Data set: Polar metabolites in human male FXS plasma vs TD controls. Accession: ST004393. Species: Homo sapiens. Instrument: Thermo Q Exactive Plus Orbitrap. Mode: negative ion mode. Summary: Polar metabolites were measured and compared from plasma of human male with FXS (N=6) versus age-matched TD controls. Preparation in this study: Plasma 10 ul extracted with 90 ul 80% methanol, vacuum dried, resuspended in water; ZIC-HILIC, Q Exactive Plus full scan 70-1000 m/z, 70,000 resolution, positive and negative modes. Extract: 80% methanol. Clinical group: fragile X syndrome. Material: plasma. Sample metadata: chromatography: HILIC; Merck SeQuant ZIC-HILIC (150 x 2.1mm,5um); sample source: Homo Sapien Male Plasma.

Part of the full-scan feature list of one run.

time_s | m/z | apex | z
278 | 119.043 | 9.0e4 | -
278 | 216.052 | 8.7e4 | -
278 | 189.041 | 8.6e4 | -
278 | 231.100 | 8.0e4 | -
278 | 215.056 | 7.7e4 | -
278 | 187.098 | 7.6e4 | -
278 | 138.055 | 7.0e4 | -
278 | 254.104 | 6.6e4 | -
278 | 195.067 | 6.6e4 | -
280 | 171.077 | 6.6e5 | 1
280 | 166.017 | 6.3e5 | -
280 | 130.050 | 3.5e5 | -
280 | 136.998 | 1.1e5 | -
280 | 165.066 | 9.4e4 | -
280 | 187.073 | 9.3e4 | -
280 | 223.097 | 7.1e4 | -
280 | 111.044 | 6.3e4 | -
281 | 113.047 | 1.2e5 | -
281 | 139.014 | 7.5e4 | -
281 | 818.556 | 7.4e4 | -
283 | 169.061 | 2.1e5 | -
283 | 130.013 | 1.5e5 | -
283 | 163.039 | 1.1e5 | -
283 | 79.029 | 8.5e4 | -
284 | 94.003 | 2.7e5 | -
284 | 196.028 | 2.1e5 | -
284 | 203.067 | 1.9e5 | -
284 | 121.003 | 1.1e5 | -
284 | 355.016 | 1.1e5 | 1
284 | 126.030 | 9.5e4 | -
284 | 120.011 | 9.3e4 | -
284 | 344.076 | 8.3e4 | -
284 | 141.029 | 6.6e4 | -
285 | 123.901 | 7.9e4 | -
285 | 197.067 | 7.7e4 | -
285 | 178.072 | 7.5e4 | -
285 | 197.082 | 6.8e4 | -
285 | 125.071 | 6.6e4 | -
285 | 425.121 | 6.5e4 | 1
287 | 279.039 | 4.2e5 | -
288 | 343.073 | 3.6e5 | -
288 | 144.066 | 1.4e5 | -
288 | 306.058 | 1.3e5 | -
288 | 204.064 | 8.7e4 | -
288 | 409.145 | 7.4e4 | -
288 | 90.026 | 7.2e4 | -
288 | 173.092 | 6.7e4 | -
288 | 258.100 | 6.4e4 | -
290 | 170.091 | 6.8e5 | -
290 | 147.044 | 6.8e5 | -
290 | 180.066 | 8.5e4 | -
290 | 181.061 | 6.9e4 | -
290 | 408.142 | 3.6e5 | -
290 | 225.113 | 7.5e4 | -
291 | 142.050 | 3.0e5 | -
291 | 281.036 | 1.5e5 | 1
291 | 416.015 | 1.0e5 | 1
291 | 143.070 | 9.3e4 | -
291 | 398.004 | 6.7e4 | 1
291 | 360.019 | 6.5e4 | -
293 | 245.078 | 2.8e5 | 1
293 | 351.133 | 2.7e5 | 1
293 | 410.157 | 9.7e4 | -
293 | 152.034 | 8.7e4 | -
293 | 108.032 | 7.8e4 | -
293 | 344.057 | 7.6e4 | -
294 | 340.033 | 8.9e4 | -
294 | 197.092 | 6.5e4 | -
295 | 152.001 | 3.8e5 | -
295 | 170.046 | 8.8e4 | -
295 | 137.986 | 8.5e4 | -
295 | 121.059 | 6.3e4 | -
297 | 263.023 | 2.1e5 | -
297 | 180.077 | 6.6e4 | -
297 | 353.146 | 9.8e4 | 1
298 | 75.007 | 6.9e5 | -
298 | 94.982 | 1.2e5 | -
298 | 197.045 | 1.2e5 | -
298 | 151.062 | 7.7e4 | -
300 | 93.033 | 6.5e5 | -
300 | 122.975 | 2.9e5 | -
300 | 185.111 | 1.2e5 | -
300 | 195.905 | 1.1e5 | -
300 | 274.088 | 1.0e5 | 2
300 | 208.976 | 8.6e4 | -
300 | 217.073 | 7.7e4 | -
300 | 149.993 | 7.1e4 | -
300 | 150.041 | 7.1e4 | -
300 | 139.003 | 7.1e4 | -
301 | 170.996 | 6.0e5 | -
301 | 96.976 | 5.6e5 | -
301 | 155.946 | 4.1e5 | -
301 | 208.934 | 4.0e5 | -
301 | 233.924 | 3.5e5 | 1
301 | 156.943 | 2.4e5 | -
301 | 213.113 | 2.2e5 | -
301 | 139.006 | 2.1e5 | -
301 | 210.931 | 1.5e5 | -
301 | 193.090 | 9.4e4 | -
301 | 312.899 | 8.5e4 | -
301 | 234.921 | 1.9e5 | -
303 | 174.954 | 6.3e5 | -
303 | 72.992 | 1.1e5 | -
303 | 311.902 | 1.0e5 | -
303 | 126.055 | 9.4e4 | -
303 | 154.086 | 9.4e4 | -
303 | 301.609 | 7.9e4 | -
303 | 170.081 | 7.1e4 | -
303 | 288.909 | 8.6e4 | -
304 | 94.976 | 1.3e5 | -
304 | 105.018 | 9.7e4 | -
304 | 269.116 | 8.2e4 | -
304 | 254.116 | 7.9e4 | -
304 | 292.140 | 6.8e4 | -
304 | 267.100 | 7.1e4 | -
306 | 82.028 | 7.9e5 | -
306 | 199.037 | 5.1e5 | -
306 | 286.912 | 1.9e5 | -
306 | 199.062 | 1.6e5 | -
306 | 370.869 | 1.5e5 | -
306 | 103.998 | 1.1e5 | -
306 | 268.997 | 1.0e5 | -
306 | 215.093 | 1.0e5 | -
306 | 287.990 | 9.2e4 | -
306 | 271.975 | 8.2e4 | 1
306 | 125.071 | 6.4e4 | -
306 | 310.902 | 4.6e5 | -
307 | 186.078 | 7.3e5 | -
307 | 121.040 | 6.4e5 | -
307 | 175.062 | 6.0e5 | -
307 | 89.020 | 5.7e5 | -
307 | 198.078 | 5.2e5 | -
307 | 189.077 | 4.9e5 | -
307 | 172.062 | 4.6e5 | -
307 | 187.062 | 4.3e5 | -
307 | 173.046 | 4.3e5 | -
307 | 213.089 | 4.0e5 | -
307 | 119.024 | 3.3e5 | -
307 | 158.046 | 3.3e5 | -
307 | 214.073 | 2.9e5 | -
307 | 89.013 | 2.9e5 | -
307 | 188.056 | 2.6e5 | -
307 | 201.077 | 2.6e5 | -
307 | 146.054 | 2.4e5 | -
307 | 134.071 | 2.4e5 | -
307 | 212.094 | 2.4e5 | -
307 | 156.056 | 2.3e5 | -
307 | 203.093 | 2.3e5 | -
307 | 139.050 | 2.1e5 | -
307 | 138.030 | 2.1e5 | -
307 | 200.057 | 2.1e5 | -
307 | 122.024 | 1.9e5 | -
307 | 174.066 | 1.8e5 | -
307 | 230.104 | 1.7e5 | -
307 | 89.029 | 1.7e5 | -
307 | 211.073 | 1.7e5 | -
307 | 158.035 | 1.7e5 | -
307 | 205.072 | 1.6e5 | -
307 | 151.061 | 1.6e5 | -
307 | 135.019 | 1.6e5 | -
307 | 169.051 | 1.5e5 | -
307 | 182.046 | 1.5e5 | -
307 | 199.073 | 1.5e5 | -
307 | 203.057 | 1.4e5 | -
307 | 185.046 | 1.3e5 | -
307 | 115.029 | 1.3e5 | -
307 | 253.120 | 1.3e5 | 1
307 | 212.057 | 1.3e5 | -
307 | 89.015 | 1.2e5 | -
307 | 192.997 | 1.2e5 | -
307 | 251.105 | 1.2e5 | -
307 | 218.068 | 1.2e5 | -
307 | 213.078 | 1.2e5 | -
307 | 136.990 | 1.1e5 | -
307 | 173.056 | 1.1e5 | -
307 | 294.888 | 9.9e4 | -
307 | 79.029 | 9.7e4 | -
307 | 147.055 | 9.5e4 | -
307 | 84.027 | 8.9e4 | -
307 | 257.116 | 8.4e4 | -
307 | 190.061 | 8.3e4 | -
307 | 137.046 | 8.2e4 | -
307 | 93.044 | 7.5e4 | -
307 | 226.084 | 7.1e4 | -
307 | 282.111 | 7.1e4 | -
307 | 256.084 | 6.9e4 | -
307 | 288.986 | 3.8e5 | -
308 | 292.892 | 7.6e5 | -
308 | 270.976 | 6.1e5 | -
308 | 89.020 | 5.5e5 | -
308 | 293.891 | 1.7e5 | -
308 | 115.014 | 1.5e5 | -
308 | 97.003 | 1.4e5 | -
308 | 91.039 | 1.1e5 | -
308 | 231.089 | 6.8e4 | -
308 | 343.063 | 6.6e4 | -
309 | 269.979 | 1.5e5 | -
310 | 221.012 | 3.7e5 | 1
310 | 186.045 | 3.6e5 | -
310 | 195.087 | 2.4e5 | -
